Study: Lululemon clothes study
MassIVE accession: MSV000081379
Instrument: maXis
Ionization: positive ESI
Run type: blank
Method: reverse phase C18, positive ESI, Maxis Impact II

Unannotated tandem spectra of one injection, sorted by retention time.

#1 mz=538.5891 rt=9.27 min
{136.0862, 16%}
{201.0814, 18%}
{205.0858, 10%}
{239.1666, 13%}
{251.1266, 18%}
{268.1639, 19%}
{270.2256, 19%}
{281.2904, 15%}
{282.3134, 10%}
{283.2812, 19%}
{284.2989, 23%}
{300.3159, 12%}
{327.3369, 17%}
{338.3672, 16%}
{385.6915, 4%}
{419.3866, 12%}
{465.5121, 8%}
{466.0107, 4%}
{477.4510, 17%}
{494.4929, 14%}
{520.5832, 12%}
{535.2489, 26%}
{535.4379, 13%}
{536.4244, 12%}
{536.4567, 12%}
{536.5074, 19%}
{536.5777, 100%}
{538.5932, 46%}

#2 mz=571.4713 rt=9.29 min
{133.0830, 11%}
{161.0870, 10%}
{176.1095, 11%}
{179.1432, 16%}
{209.1500, 10%}
{211.1507, 10%}
{212.1531, 7%}
{221.1457, 9%}
{261.1439, 6%}
{262.1457, 9%}
{267.1540, 9%}
{275.2745, 10%}
{276.1673, 10%}
{279.2337, 6%}
{287.2776, 7%}
{341.0582, 8%}
{349.2047, 8%}
{361.2831, 11%}
{393.3523, 10%}
{401.2674, 4%}
{408.3876, 9%}
{408.8224, 6%}
{411.3266, 21%}
{411.3627, 100%}
{412.2967, 9%}
{412.3654, 21%}
{412.4180, 7%}
{413.3586, 9%}
{414.3656, 9%}
{449.4972, 6%}
{502.1756, 9%}
{509.3683, 7%}
{551.4828, 8%}
{569.4069, 13%}
{569.4592, 7%}
{569.5733, 10%}

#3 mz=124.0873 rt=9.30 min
{100.0648, 4%}
{124.0872, 100%}

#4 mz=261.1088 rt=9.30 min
{90.9779, 28%}
{137.0918, 22%}
{179.1059, 29%}
{209.1126, 27%}
{209.1530, 32%}
{209.9053, 17%}
{225.1469, 18%}
{227.1684, 36%}
{237.8015, 26%}
{261.1090, 100%}

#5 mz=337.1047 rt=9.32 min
{157.9953, 6%}
{239.1111, 5%}
{319.2872, 8%}
{335.1861, 11%}
{335.2289, 11%}
{337.1050, 100%}

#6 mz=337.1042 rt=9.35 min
{98.0959, 6%}
{257.9792, 5%}
{279.1193, 6%}
{295.1126, 5%}
{298.0277, 6%}
{319.2686, 6%}
{321.2108, 4%}
{334.6763, 4%}
{335.1903, 8%}
{335.1995, 11%}
{337.1031, 100%}

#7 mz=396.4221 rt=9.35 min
{172.1694, 11%}
{215.1766, 11%}
{226.9423, 17%}
{230.9499, 14%}
{262.1090, 18%}
{270.1364, 7%}
{284.0819, 17%}
{284.8108, 11%}
{335.2194, 13%}
{337.0888, 15%}
{341.1743, 9%}
{366.3905, 16%}
{373.0187, 11%}
{376.1213, 14%}
{377.3234, 6%}
{379.3338, 7%}
{393.2833, 10%}
{396.4165, 100%}

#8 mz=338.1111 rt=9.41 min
{84.0890, 79%}
{175.1327, 53%}
{223.0893, 30%}
{338.1075, 100%}

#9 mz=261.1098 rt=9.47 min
{183.0952, 13%}
{199.1395, 13%}
{219.0113, 12%}
{243.1425, 17%}
{244.1994, 14%}
{254.8886, 14%}
{261.1090, 100%}

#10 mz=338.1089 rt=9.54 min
{93.9920, 15%}
{140.8689, 7%}
{184.8895, 32%}
{197.1359, 20%}
{227.0508, 29%}
{234.0812, 27%}
{273.7099, 24%}
{277.1306, 16%}
{277.1703, 29%}
{319.1981, 25%}
{319.3013, 36%}
{321.2758, 19%}
{336.2272, 24%}
{338.1080, 100%}

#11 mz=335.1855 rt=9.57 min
{105.0702, 100%}
{107.9681, 59%}
{253.8958, 69%}
{267.1931, 78%}
{277.1045, 47%}
{288.1929, 81%}
{310.8606, 56%}
{317.2057, 94%}
{333.1129, 62%}
{333.1621, 78%}
{333.2139, 72%}

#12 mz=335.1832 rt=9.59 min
{173.0391, 87%}
{267.1514, 94%}
{275.1163, 42%}
{293.8636, 58%}
{319.1779, 84%}
{319.2808, 74%}
{333.2097, 100%}
{335.1869, 61%}

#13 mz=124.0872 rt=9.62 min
{123.0776, 16%}
{123.0951, 16%}
{123.9655, 7%}
{123.9775, 7%}
{124.0347, 7%}
{124.0874, 100%}
{124.1256, 6%}

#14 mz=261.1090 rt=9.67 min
{184.0816, 21%}
{191.1461, 19%}
{195.0397, 14%}
{209.1476, 28%}
{225.1544, 27%}
{227.1688, 12%}
{261.1122, 100%}

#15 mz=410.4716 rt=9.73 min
{177.0254, 25%}
{187.9929, 12%}
{243.2779, 29%}
{343.2247, 26%}
{377.2755, 18%}
{410.4733, 100%}

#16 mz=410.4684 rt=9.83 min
{90.9837, 21%}
{115.1099, 28%}
{183.0426, 14%}
{229.0485, 13%}
{251.2693, 5%}
{269.0882, 12%}
{338.1958, 25%}
{350.1771, 11%}
{368.0335, 5%}
{410.4667, 100%}

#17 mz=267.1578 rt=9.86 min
{120.0809, 17%}
{151.1404, 9%}
{198.0968, 7%}
{209.1070, 12%}
{211.0959, 9%}
{248.9763, 7%}
{249.1398, 9%}
{249.1618, 12%}
{267.1569, 100%}

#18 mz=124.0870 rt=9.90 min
{105.9560, 10%}
{124.0868, 100%}

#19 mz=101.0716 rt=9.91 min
{101.0711, 100%}
{101.1054, 17%}

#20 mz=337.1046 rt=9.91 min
{107.9662, 4%}
{158.1284, 4%}
{170.9678, 7%}
{191.9065, 8%}
{202.9896, 9%}
{271.0452, 6%}
{320.2922, 6%}
{321.2909, 10%}
{335.1781, 7%}
{335.2502, 16%}
{337.1034, 100%}

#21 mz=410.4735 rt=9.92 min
{124.0854, 24%}
{131.0668, 25%}
{176.1413, 21%}
{217.0778, 20%}
{218.9126, 18%}
{240.9010, 14%}
{254.1024, 22%}
{272.9666, 16%}
{276.9523, 25%}
{277.9508, 5%}
{345.2306, 18%}
{351.2173, 23%}
{383.2243, 23%}
{410.4760, 100%}

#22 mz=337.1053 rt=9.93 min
{83.0895, 6%}
{203.0575, 9%}
{280.1427, 6%}
{319.2875, 10%}
{320.1386, 9%}
{335.1404, 7%}
{335.1805, 6%}
{335.2243, 16%}
{337.1055, 100%}

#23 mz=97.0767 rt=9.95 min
{97.0751, 100%}
{97.0947, 21%}
{97.1182, 16%}

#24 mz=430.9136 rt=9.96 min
{90.9776, 16%}
{158.9539, 22%}
{160.9677, 19%}
{210.9099, 22%}
{226.9503, 100%}
{227.9571, 22%}
{228.9601, 20%}
{239.1600, 17%}
{268.9532, 13%}
{272.2061, 10%}
{294.9401, 29%}
{332.8686, 11%}
{353.8148, 19%}
{360.8203, 9%}
{362.9215, 24%}
{363.0860, 20%}
{363.1657, 17%}
{390.8589, 12%}
{400.9670, 5%}
{411.4305, 10%}
{412.7646, 17%}
{412.8576, 20%}
{428.4350, 18%}
{429.3093, 16%}
{429.3712, 14%}

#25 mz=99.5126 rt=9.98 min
{79.0021, 33%}
{84.9568, 33%}
{87.0994, 34%}
{88.0199, 58%}
{89.0036, 44%}
{90.9473, 32%}
{91.0100, 52%}
{92.9485, 55%}
{97.0087, 100%}
{97.0281, 34%}
{97.9522, 56%}
{98.0074, 44%}

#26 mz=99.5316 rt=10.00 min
{74.9388, 46%}
{79.0170, 38%}
{87.0048, 55%}
{88.0254, 48%}
{92.9468, 29%}
{94.9426, 20%}
{96.0090, 36%}
{97.0099, 42%}
{97.0283, 100%}
{98.0017, 44%}
